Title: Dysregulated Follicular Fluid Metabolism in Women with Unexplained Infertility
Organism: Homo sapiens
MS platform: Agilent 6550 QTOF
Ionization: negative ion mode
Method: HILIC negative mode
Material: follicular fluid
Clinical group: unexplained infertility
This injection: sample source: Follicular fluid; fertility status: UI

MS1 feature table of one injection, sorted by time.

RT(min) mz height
9.64 800.1262 3.1e3
9.64 156.9401 1.8e3
9.76 195.0311 3.3e3
9.80 435.0773 2.3e3
9.81 799.1235 6.0e3
9.85 421.0918 3.0e3
9.95 417.0675 1.2e4
9.99 195.0462 4.6e3
9.99 144.8665 2.1e3
10.00 257.9206 2.4e3
10.02 413.1057 4.4e3
10.02 296.0754 4.2e3
10.02 330.9141 2.4e3
10.02 414.1078 2.0e3
10.02 259.9166 1.8e3
10.02 515.0569 1.8e3
10.04 258.9171 8.3e3
10.04 517.0560 4.0e3
10.05 128.8894 2.8e3
10.05 356.9895 2.1e3
10.05 395.0949 1.9e3
10.12 130.8862 3.6e3
10.12 495.0609 1.8e3
10.17 177.0197 2.5e3
10.17 155.8625 1.8e3
10.21 465.0633 1.8e3
10.22 509.0530 4.4e3
10.24 297.0234 3.6e3
10.24 146.8636 2.1e3
10.31 208.9305 2.0e3
10.43 236.9119 2.1e3
10.54 137.0316 2.1e3
10.56 331.0628 6.2e3
10.61 508.5512 1.1e4
10.69 486.0548 5.7e3
10.74 508.0497 1.8e4
10.74 167.0180 2.9e3
10.76 195.0306 3.0e3
10.92 464.5617 4.3e3
10.95 486.5566 3.4e3
10.99 464.0601 7.5e3
11.18 210.9697 4.2e3
11.33 128.0325 5.9e3
11.33 217.8459 1.9e3
11.33 210.9275 1.8e3
11.50 195.0304 3.1e3
11.66 161.8388 1.5e4
11.66 159.8418 1.3e4
11.76 220.8412 2.1e3
11.83 163.8360 6.3e3
11.85 174.9516 5.1e3
11.90 212.9655 2.1e3
11.93 255.8177 1.8e4
11.95 195.0300 2.5e3
12.00 219.8415 2.5e4
12.09 221.8385 1.6e4
12.21 195.8073 3.5e4
12.24 167.0178 8.9e4
12.24 199.8011 2.0e4
12.29 257.8148 1.8e4
12.38 197.8042 4.2e4
12.50 158.8433 6.7e3
12.52 223.8354 3.4e3
12.58 162.8359 1.0e5
12.58 259.8117 6.2e3
12.58 184.8727 2.9e3
12.59 160.8389 1.1e5
12.70 195.0428 4.1e3
12.70 193.8116 2.6e3
12.78 164.8328 3.1e4
12.78 201.7981 5.2e3
12.80 166.8297 3.6e3
13.16 191.0156 2.7e3
13.46 191.0524 8.2e3
13.67 179.0520 2.0e3
14.23 267.0675 2.2e3
14.95 177.0363 2.2e3
15.11 165.0366 2.6e3
15.11 196.0504 2.4e3
15.20 195.0471 3.4e4
15.30 191.0153 3.2e3
15.87 141.0637 2.1e3
16.11 173.0421 4.3e3
16.18 119.0144 1.8e3
16.44 134.0442 4.3e3
16.44 186.0734 2.5e3
16.53 731.0187 2.6e3
16.57 783.3773 1.8e3
16.63 697.4581 3.1e3
16.66 711.4742 3.6e3
16.66 727.4907 2.8e3
16.66 701.4652 2.1e3
16.70 527.3313 3.4e3
16.70 409.3050 2.6e3
16.70 153.8652 2.4e3
16.73 464.0599 9.7e3
16.73 581.4261 4.8e3
16.73 486.5563 4.3e3
16.73 451.0698 2.0e3
16.73 389.1108 1.8e3
16.80 535.3336 4.7e3
16.80 561.3466 2.0e3
16.80 471.3260 2.0e3
16.80 155.8621 1.8e3
16.81 508.0496 2.5e4
16.81 499.3575 6.9e3
16.81 255.2287 6.3e3
16.81 281.2441 2.8e3
16.81 525.3730 2.7e3
16.81 457.3104 2.6e3
16.81 495.0586 2.4e3
16.81 485.3409 2.4e3
16.83 283.2599 8.9e3
16.83 486.0544 7.7e3
16.83 509.0522 5.5e3
16.83 517.0548 5.0e3
16.83 527.3882 1.9e3
16.91 573.4891 5.1e3
16.91 995.0529 2.1e3
16.91 951.0457 2.1e3
16.91 989.0465 2.0e3
16.91 969.0437 2.0e3
16.91 981.0482 1.8e3
16.91 993.0513 1.8e3
16.95 953.0436 2.0e3
16.95 947.0390 2.0e3
16.95 999.0527 2.0e3
16.95 977.0468 1.9e3
16.95 963.0416 1.9e3
16.95 889.0260 1.9e3
16.95 907.0330 1.9e3
16.95 931.0366 1.9e3
16.95 935.0405 1.8e3
16.95 961.0445 1.8e3
16.95 985.0493 1.8e3
16.95 869.0328 1.8e3
16.95 967.0437 1.8e3
16.95 901.0354 1.8e3
16.95 909.0330 1.8e3
16.95 987.0491 1.8e3
16.97 965.0468 1.9e3
16.97 865.0294 1.8e3
16.99 388.1257 3.4e3
16.99 963.0513 1.9e3
17.00 599.5219 1.5e4
17.00 464.5616 5.6e3
17.04 242.1718 1.9e3
17.09 627.5522 4.2e3
17.09 509.5545 1.8e3
17.14 253.0163 3.0e3
17.14 397.2211 2.8e3
17.14 236.1010 1.9e3
17.18 353.1954 5.4e3
17.18 327.0112 2.8e3
17.18 459.1629 2.1e3
17.18 126.9017 2.0e3
17.22 265.1439 4.3e4
17.22 311.1642 1.7e4
17.22 309.1693 1.1e4
17.22 297.1484 5.4e3
17.22 421.2210 4.6e3
17.22 381.2265 2.3e3
17.27 293.1743 1.8e4
17.27 325.1796 1.5e4
17.27 666.0514 8.3e3
17.27 325.0133 5.6e3
17.27 773.5608 2.0e3
17.32 339.1950 1.1e4
17.32 473.2766 9.1e3
17.32 337.2007 4.5e3
17.32 331.1032 2.9e3
17.34 669.4505 2.5e3
17.34 489.2713 2.3e3
17.38 198.9507 2.2e3
17.41 331.0940 2.5e3
17.57 210.9276 2.5e3
17.61 234.9171 4.4e3
17.61 208.9310 4.2e3
17.61 286.9074 3.3e3
17.66 172.9546 3.1e3
17.66 115.9178 2.2e3
17.66 288.9039 2.0e3
17.70 232.9208 1.2e4
17.70 194.9022 3.0e3
17.70 710.0916 1.9e3
17.72 154.9445 4.2e3
17.72 136.8601 3.0e3
17.72 292.8865 2.4e3
17.72 233.9200 2.1e3
17.80 827.1162 2.5e3
17.80 616.0552 2.3e3
17.89 708.0817 6.9e3
17.89 169.8309 3.4e3
17.89 167.8332 2.8e3
17.89 140.9730 2.3e3
17.94 171.8280 1.8e3
17.99 142.9700 2.0e3
18.02 134.8918 1.5e4
18.02 799.1237 1.3e4
18.18 116.9261 8.1e3
18.25 135.8922 2.1e3
18.27 136.8890 5.4e3
18.66 326.0256 5.9e3
18.66 282.0364 4.2e3
18.88 366.2449 3.1e3
19.07 238.0472 2.1e3
19.29 365.2417 1.5e4
19.29 254.0417 3.4e3
19.29 190.0113 2.0e3
19.51 396.2733 2.6e3
19.58 394.2761 7.0e3
19.79 395.2705 1.0e4
20.13 367.2390 5.4e3
20.13 371.1004 2.6e3
20.24 261.0526 1.9e3
20.57 502.9896 1.8e3
20.67 388.9811 2.9e3
20.67 368.9758 2.7e3
20.67 338.9856 2.1e3
20.67 452.9904 1.9e3
20.74 350.9838 3.7e3
20.74 370.9905 2.3e3
20.74 318.9792 2.1e3
20.74 352.9916 1.9e3
20.74 464.9921 1.8e3
20.74 382.9905 1.8e3
20.78 268.9815 2.9e3
20.83 288.9878 2.8e3
20.83 300.9884 1.9e3
20.83 320.9916 1.9e3
20.88 332.9928 2.6e3
20.93 666.0491 3.3e3
20.93 256.9827 2.4e3
20.94 238.9914 2.4e3
20.94 105.9581 1.9e3
21.01 149.9917 1.3e4
21.01 148.9496 2.3e3
21.01 206.9864 1.8e3
21.07 100.9438 3.0e4
21.07 235.0972 1.9e3
21.12 698.9038 3.5e3
21.12 371.1044 1.8e3
21.19 648.9066 2.6e3
21.28 248.9696 3.6e6
21.28 471.9352 6.4e3
21.28 532.9192 3.0e3
21.30 241.0453 3.2e3
21.30 560.8674 2.8e3
21.30 346.8663 2.4e3
21.44 479.3511 3.1e3
21.44 493.3662 2.4e3
21.47 192.9866 2.4e3
21.47 380.9783 1.9e3
21.49 180.9867 3.6e3
21.49 529.2988 3.3e3
21.49 513.3041 2.5e3
21.49 573.3255 2.1e3
21.49 330.9775 1.9e3
21.53 135.9684 1.3e4
21.53 251.0163 1.3e4
21.53 421.2217 1.1e4
21.53 485.2737 5.9e3
21.53 469.2791 4.7e3
21.53 196.9820 2.9e3
21.53 230.9838 2.8e3
21.53 280.9821 2.5e3
21.60 337.2012 3.2e4
21.60 381.2274 1.7e4
21.60 441.2478 1.2e4
21.60 321.2065 1.1e4
21.60 425.2532 8.9e3
21.60 130.9904 3.2e3
21.67 293.1759 1.6e5
21.67 309.1705 8.7e4
21.67 353.1968 4.7e4
21.67 397.2222 2.5e4
21.67 489.2717 3.7e3
21.67 351.1329 3.2e3
21.68 265.1452 4.9e5
21.68 323.1024 8.1e3
21.68 279.1593 2.1e3
21.72 399.1131 3.0e3
21.72 339.0762 2.9e3
21.72 170.9857 1.9e3
21.78 325.1810 2.5e5
21.78 465.2997 2.0e4
21.82 279.1235 2.3e3
21.84 575.4288 2.7e3
21.84 161.0073 2.4e3
21.88 311.1654 2.7e5
21.88 369.1229 8.3e3
21.88 385.0977 3.6e3
21.88 371.1137 3.4e3
21.90 387.0951 1.8e3
21.96 152.9850 3.7e3
22.02 297.1495 8.7e4
22.03 473.2774 1.9e4
22.03 355.1073 3.2e3
22.03 323.1635 2.7e3
22.05 112.9833 2.1e4
22.05 591.4432 3.9e3
22.07 616.4552 5.3e3
22.11 126.9025 2.4e5
22.11 663.4248 2.3e3
22.11 281.1384 1.8e3
22.17 339.1965 1.8e5
22.17 604.4561 4.3e4
22.17 397.1541 7.4e3
22.17 413.1283 2.2e3
22.17 210.9900 1.9e3
22.22 590.4403 1.1e4
22.22 307.1543 2.9e3
22.24 618.4711 1.6e4
22.24 383.1385 8.9e3
22.25 212.0022 1.8e3
22.30 146.9850 2.2e3
22.35 213.9606 2.0e3
22.58 110.9734 6.6e3
22.58 275.1649 2.6e3
22.79 199.0039 5.8e3
